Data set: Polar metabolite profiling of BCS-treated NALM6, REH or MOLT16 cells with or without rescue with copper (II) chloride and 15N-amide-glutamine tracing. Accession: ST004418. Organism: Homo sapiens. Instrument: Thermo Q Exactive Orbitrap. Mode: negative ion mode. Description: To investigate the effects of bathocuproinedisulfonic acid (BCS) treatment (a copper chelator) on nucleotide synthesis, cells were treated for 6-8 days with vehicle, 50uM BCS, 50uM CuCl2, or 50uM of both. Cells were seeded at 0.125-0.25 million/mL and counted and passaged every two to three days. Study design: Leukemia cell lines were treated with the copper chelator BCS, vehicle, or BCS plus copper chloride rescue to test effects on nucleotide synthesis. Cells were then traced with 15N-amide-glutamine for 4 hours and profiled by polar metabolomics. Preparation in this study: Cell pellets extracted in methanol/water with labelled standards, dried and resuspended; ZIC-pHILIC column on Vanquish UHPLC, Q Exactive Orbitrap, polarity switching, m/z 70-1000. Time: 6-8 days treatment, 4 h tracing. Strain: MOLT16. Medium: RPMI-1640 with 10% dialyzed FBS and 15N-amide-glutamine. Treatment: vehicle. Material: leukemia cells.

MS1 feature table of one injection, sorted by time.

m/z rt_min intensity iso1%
182.988 2.57 6.4e5 -
135.064 2.57 5.6e5 -
179.002 2.60 1.8e5 -
157.053 2.62 2.0e5 -
146.074 2.62 1.4e5 -
192.068 2.65 2.1e5 -
347.019 2.65 1.4e5 -
101.061 2.70 2.8e5 -
364.062 2.72 1.0e6 19
261.938 2.72 7.3e5 8
126.013 2.72 7.0e5 -
310.003 2.72 2.9e5 -
128.010 2.72 2.4e5 -
413.943 2.72 2.2e5 -
165.998 2.72 1.4e5 -
425.004 2.77 2.1e5 -
179.002 2.77 2.0e5 -
132.058 2.80 8.5e5 -
247.073 2.80 6.5e5 11
148.053 2.80 6.4e5 -
134.038 2.80 5.0e5 -
130.043 2.80 5.0e5 -
171.069 2.80 4.8e5 -
175.064 2.80 4.7e5 -
163.064 2.80 4.5e5 -
157.053 2.80 3.9e5 -
170.010 2.80 3.6e5 -
162.069 2.80 3.5e5 -
135.063 2.80 3.1e5 -
147.069 2.80 3.0e5 -
172.959 2.80 3.0e5 -
219.078 2.80 2.8e5 -
135.069 2.80 2.4e5 -
84.009 2.80 2.0e5 -
125.037 2.80 2.0e5 -
185.084 2.80 1.9e5 -
111.022 2.80 1.6e5 -
123.022 2.80 1.3e5 -
136.054 2.82 2.2e5 -
522.083 2.82 2.1e5 28
143.073 2.82 1.4e5 -
178.985 2.85 2.0e5 -
224.979 2.87 3.6e5 -
144.032 2.87 3.1e5 -
180.989 2.89 1.5e6 -
135.064 2.89 2.8e5 -
425.004 2.89 2.1e5 -
150.003 2.92 1.5e6 -
150.991 2.92 1.0e6 -
122.009 2.92 7.1e5 -
100.041 2.92 3.8e5 -
190.056 2.92 2.2e5 -
179.990 2.92 1.9e5 -
135.099 2.92 1.7e5 -
339.030 2.94 4.8e5 -
548.063 2.94 2.0e5 24
734.007 2.94 1.8e5 -
563.020 2.94 1.3e5 13
366.971 2.96 9.3e5 -
533.993 2.96 3.2e5 32
179.997 2.97 2.5e6 -
149.999 2.97 1.5e6 -
147.022 2.97 1.5e6 -
122.004 2.97 2.0e5 -
130.933 2.97 1.9e5 -
135.016 2.97 1.8e5 -
353.050 2.99 2.8e5 24
107.038 2.99 4.9e5 -
407.002 2.99 4.1e5 -
131.038 2.99 2.7e5 -
144.058 2.99 2.0e5 -
136.055 2.99 1.8e5 -
125.037 2.99 1.8e5 -
161.048 2.99 1.8e5 -
166.986 2.99 1.7e5 -
243.101 2.99 1.4e5 -
201.079 2.99 1.4e5 -
121.031 3.02 1.5e6 -
135.053 3.02 1.9e5 -
299.041 3.02 1.5e5 -
185.084 3.02 1.5e5 -
113.001 3.02 1.4e5 -
397.948 3.04 8.3e5 -
223.986 3.04 6.1e5 -
219.042 3.04 2.4e5 -
179.002 3.04 2.2e5 -
123.904 3.04 2.2e5 -
354.030 3.04 1.6e5 -
179.993 3.07 1.8e5 -
135.100 3.07 1.5e5 -
442.933 3.09 1.4e5 -
136.042 3.12 1.5e5 -
448.966 3.14 4.0e5 23
447.975 3.14 8.9e5 -
490.882 3.14 5.6e5 23
564.004 3.14 2.1e5 -
256.047 3.14 1.5e5 -
132.058 3.17 2.1e6 -
148.053 3.17 1.1e6 -
145.054 3.17 1.1e6 -
121.054 3.17 1.1e6 -
171.069 3.17 9.8e5 -
209.004 3.17 8.9e5 -
120.058 3.17 8.6e5 -
134.038 3.17 8.0e5 -
157.053 3.17 7.6e5 -
159.069 3.17 7.5e5 -
118.043 3.17 7.0e5 -
175.064 3.17 6.9e5 -
133.054 3.17 6.8e5 -
136.053 3.17 6.6e5 -
130.043 3.17 6.5e5 -
189.079 3.17 6.0e5 -
162.069 3.17 5.9e5 -
163.064 3.17 5.5e5 -
150.069 3.17 5.5e5 -
122.038 3.17 4.6e5 -
160.053 3.17 4.2e5 -
144.058 3.17 4.1e5 -
187.064 3.17 4.0e5 -
146.074 3.17 4.0e5 -
177.079 3.17 3.7e5 -
119.027 3.17 3.6e5 -
185.084 3.17 3.3e5 -
179.058 3.17 3.0e5 -
163.053 3.17 3.0e5 -
139.053 3.17 2.8e5 -
213.080 3.17 2.6e5 -
202.037 3.17 2.4e5 -
117.048 3.17 2.0e5 -
134.074 3.17 1.8e5 -
135.063 3.17 1.7e5 -
383.057 3.17 1.7e5 -
209.058 3.17 1.6e5 -
399.052 3.17 1.5e5 -
111.022 3.17 1.4e5 -
149.002 3.17 1.4e5 -
110.038 3.17 1.3e5 -
148.025 3.24 1.5e5 -
129.057 3.26 2.0e5 -
149.995 3.26 1.5e5 -
410.020 3.26 1.4e5 -
93.035 3.29 1.7e5 -
480.892 3.29 1.5e5 -
177.998 3.29 1.5e5 -
287.998 3.31 1.7e5 -
184.953 3.31 1.4e5 -
167.995 3.34 2.4e6 6
319.970 3.34 2.1e6 15
396.999 3.34 1.2e6 -
161.991 3.34 1.1e6 7
290.980 3.34 8.0e5 -
378.990 3.34 7.3e5 -
186.006 3.34 4.9e5 -
383.966 3.34 3.2e5 20
392.987 3.34 2.9e5 20
193.063 3.34 2.7e5 -
257.031 3.34 1.8e5 -
367.981 3.34 1.5e5 -
138.987 3.36 1.6e6 -
89.025 3.36 1.0e6 -
117.021 3.36 1.0e6 -
136.005 3.36 9.7e5 -
94.996 3.36 2.4e5 -
179.993 3.36 1.8e5 -
856.609 3.36 1.6e5 -
129.021 3.39 2.1e6 -
135.032 3.39 1.0e6 -
161.011 3.39 7.0e5 -
382.974 3.39 5.3e5 -
152.001 3.39 3.7e5 -
101.061 3.39 1.7e5 -
140.000 3.39 1.5e5 -
778.564 3.39 1.4e5 -
153.990 3.39 1.4e5 -
412.956 3.41 7.7e5 18
124.993 3.41 2.7e6 -
175.026 3.41 6.7e5 -
398.003 3.41 2.2e5 -
106.997 3.41 2.1e5 -
462.900 3.41 1.8e5 -
213.983 3.41 1.8e5 -
404.931 3.41 1.6e5 -
448.920 3.43 4.6e5 -
87.045 3.44 2.0e5 -
184.895 3.44 1.5e5 -
138.988 3.46 3.0e6 -
168.968 3.46 4.7e5 -
552.937 3.46 4.5e5 -
152.984 3.46 3.9e5 -
427.171 3.46 3.5e5 -
398.979 3.46 3.5e5 -
154.016 3.46 3.1e5 -
106.042 3.48 2.8e6 -
109.042 3.48 2.4e6 -
274.985 3.48 2.2e6 -
83.025 3.48 1.5e6 -
132.058 3.48 1.2e6 -
148.053 3.48 8.8e5 -
82.041 3.48 5.7e5 -
120.058 3.48 5.5e5 -
137.037 3.48 5.0e5 -
95.025 3.48 4.5e5 -
179.058 3.48 4.3e5 -
130.043 3.48 3.9e5 -
124.053 3.48 3.2e5 -
276.981 3.48 2.7e5 -
112.042 3.48 1.8e5 -
166.016 3.48 1.7e5 -
84.009 3.48 1.5e5 -
114.021 3.48 1.5e5 -
443.096 3.50 2.2e5 -
216.934 3.51 3.5e5 -
195.005 3.51 3.4e5 -
857.882 3.51 3.2e5 -
85.030 3.51 3.1e5 -
341.957 3.51 2.1e5 -
113.026 3.51 1.8e5 -
426.890 3.51 1.7e5 -
152.973 3.53 1.7e6 -
151.965 3.53 1.0e6 -
426.914 3.53 8.1e5 -
268.047 3.53 7.3e5 19
886.855 3.53 5.0e5 -
876.865 3.53 3.9e5 -
426.697 3.53 3.8e5 -
153.990 3.53 3.6e5 -
426.985 3.53 2.7e5 -
169.009 3.53 2.4e5 -
166.986 3.53 2.3e5 -
199.962 3.53 1.7e5 -
856.881 3.56 8.4e5 -
260.923 3.56 5.9e5 -
87.009 3.56 5.6e5 -
214.973 3.56 4.6e5 -
211.074 3.56 2.1e5 -
183.042 3.56 2.0e5 -
848.603 3.56 1.9e5 -
172.959 3.56 1.8e5 -
426.882 3.56 1.4e5 -
854.883 3.58 2.5e6 -
212.966 3.58 7.4e5 -
115.005 3.58 5.6e5 -
83.014 3.58 5.1e5 -
275.988 3.58 4.3e5 -
230.963 3.58 3.0e5 -
185.029 3.58 2.2e5 -
153.040 3.58 2.1e5 -
402.968 3.58 1.8e5 -
280.984 3.58 1.6e5 -
93.035 3.58 1.6e5 -
137.980 3.58 1.5e5 -
73.030 3.61 1.0e6 -
229.955 3.61 6.8e5 -
198.978 3.61 6.4e5 -
191.021 3.61 4.1e5 -
382.984 3.61 3.8e5 -
96.999 3.61 2.0e5 -
187.949 3.61 1.9e5 -
92.998 3.61 1.8e5 -
155.016 3.61 1.6e5 -
341.100 3.61 1.5e5 -
490.883 3.62 1.0e6 -
245.972 3.62 2.0e5 -
294.961 3.63 1.5e6 -
141.957 3.63 5.6e5 -
366.970 3.63 4.0e5 -
98.991 3.63 2.4e5 -
154.958 3.63 2.2e5 -
124.000 3.65 1.3e6 -
184.895 3.65 2.8e5 -
99.009 3.68 2.5e6 -
520.965 3.68 2.4e6 -
291.957 3.68 1.8e6 -
114.970 3.68 1.8e6 -
167.990 3.68 1.3e6 -
136.996 3.68 1.2e6 -
855.886 3.68 9.5e5 -
106.997 3.68 6.9e5 -
290.958 3.68 5.4e5 -
184.953 3.68 4.9e5 -
120.011 3.68 4.7e5 -
106.737 3.68 4.6e5 -
111.988 3.68 4.2e5 -
145.016 3.68 3.4e5 -
308.961 3.68 3.1e5 -
237.125 3.68 2.4e5 -
230.947 3.70 1.4e6 -
812.921 3.70 1.2e6 -
156.967 3.70 8.4e5 -
844.892 3.70 5.9e5 -
275.013 3.70 4.3e5 -
140.973 3.70 4.0e5 -
165.994 3.70 3.1e5 -
105.020 3.70 2.9e5 -
295.964 3.70 2.9e5 -
426.907 3.72 1.4e6 -
340.954 3.72 1.3e6 -
258.094 3.72 1.3e6 -
521.967 3.72 4.4e5 -
586.993 3.72 1.9e5 -
257.875 3.73 1.6e6 -
430.928 3.73 1.3e6 -
150.987 3.73 7.1e5 -
190.971 3.73 6.8e5 -
192.032 3.73 6.1e5 -
187.962 3.73 5.4e5 -
322.981 3.73 4.8e5 -
293.953 3.73 4.6e5 -
71.014 3.73 3.4e5 -
307.131 3.73 3.1e5 -
109.989 3.73 2.9e5 -
335.948 3.73 2.9e5 -
395.053 3.73 2.7e5 -
183.001 3.75 1.2e6 -
258.004 3.75 7.6e5 -
384.944 3.75 6.7e5 -
168.014 3.75 6.3e5 -
109.985 3.75 5.3e5 -
144.960 3.77 5.4e5 -
307.003 3.79 6.7e5 -
261.990 3.79 5.5e5 -
153.990 3.80 9.2e5 -
139.965 3.80 8.0e5 -
231.956 3.80 6.5e5 -
262.983 3.80 5.3e5 -
230.963 3.80 4.2e5 -
399.961 3.80 4.2e5 -
87.885 3.82 2.3e6 -
214.996 3.82 9.5e5 -
168.047 3.82 5.4e5 -
306.842 3.82 3.8e5 -
259.871 3.84 3.6e5 -
367.007 3.85 9.8e5 -
258.012 3.85 8.6e5 -
259.964 3.85 8.3e5 -
259.966 3.85 5.3e5 -
275.987 3.85 4.5e5 -
153.068 3.87 2.0e6 -
218.991 3.87 8.6e5 -
230.996 3.87 7.3e5 -
233.978 3.87 6.7e5 -
138.943 3.87 6.2e5 -
302.015 3.87 4.4e5 -
351.012 3.90 1.0e6 -
380.986 3.90 7.4e5 -
291.950 3.90 6.4e5 -
263.972 3.90 6.2e5 -
260.090 3.90 5.7e5 -
427.173 3.90 4.5e5 -
586.993 3.90 4.2e5 -
106.997 3.92 2.5e6 -
123.016 3.92 1.7e6 -
139.025 3.92 9.4e5 -
155.964 3.92 6.2e5 -
258.876 3.92 5.5e5 -
277.990 3.94 9.5e5 -
395.946 3.94 8.1e5 -
257.952 3.94 8.3e5 -
95.014 3.94 7.6e5 -
227.012 3.94 5.2e5 -
257.936 3.96 9.0e5 -
185.962 3.97 1.2e6 -
173.008 3.97 1.2e6 -
302.967 3.97 1.1e6 -
242.177 3.97 8.6e5 -
92.014 3.97 7.3e5 -
258.029 3.97 7.1e5 -
395.941 3.99 1.1e6 -
335.017 3.99 2.8e6 -
261.974 3.99 2.0e6 -
123.058 3.99 1.9e6 -
259.971 3.99 1.8e6 -
215.988 3.99 1.5e6 -
258.025 3.99 1.2e6 -
395.047 3.99 6.7e5 -
229.017 4.02 1.8e6 -
416.947 4.02 1.7e6 -
129.032 4.02 1.6e6 -
149.999 4.02 1.3e6 -
247.978 4.02 1.1e6 -
127.973 4.02 1.0e6 -
383.951 4.02 1.0e6 -
618.956 4.02 9.8e5 -
78.906 4.02 8.8e5 -
258.872 4.02 8.7e5 -
380.986 4.02 7.0e5 -
170.959 4.04 2.9e6 -
261.959 4.04 1.3e6 -
273.969 4.04 1.2e6 -
242.005 4.04 1.0e6 -
236.969 4.04 9.2e5 -
260.096 4.04 8.6e5 -
395.015 4.06 1.3e6 -
257.956 4.06 2.8e6 -
198.015 4.06 1.8e6 -
207.983 4.06 1.7e6 -
185.962 4.06 1.4e6 -
307.001 4.08 1.7e6 -
286.972 4.08 1.2e6 -
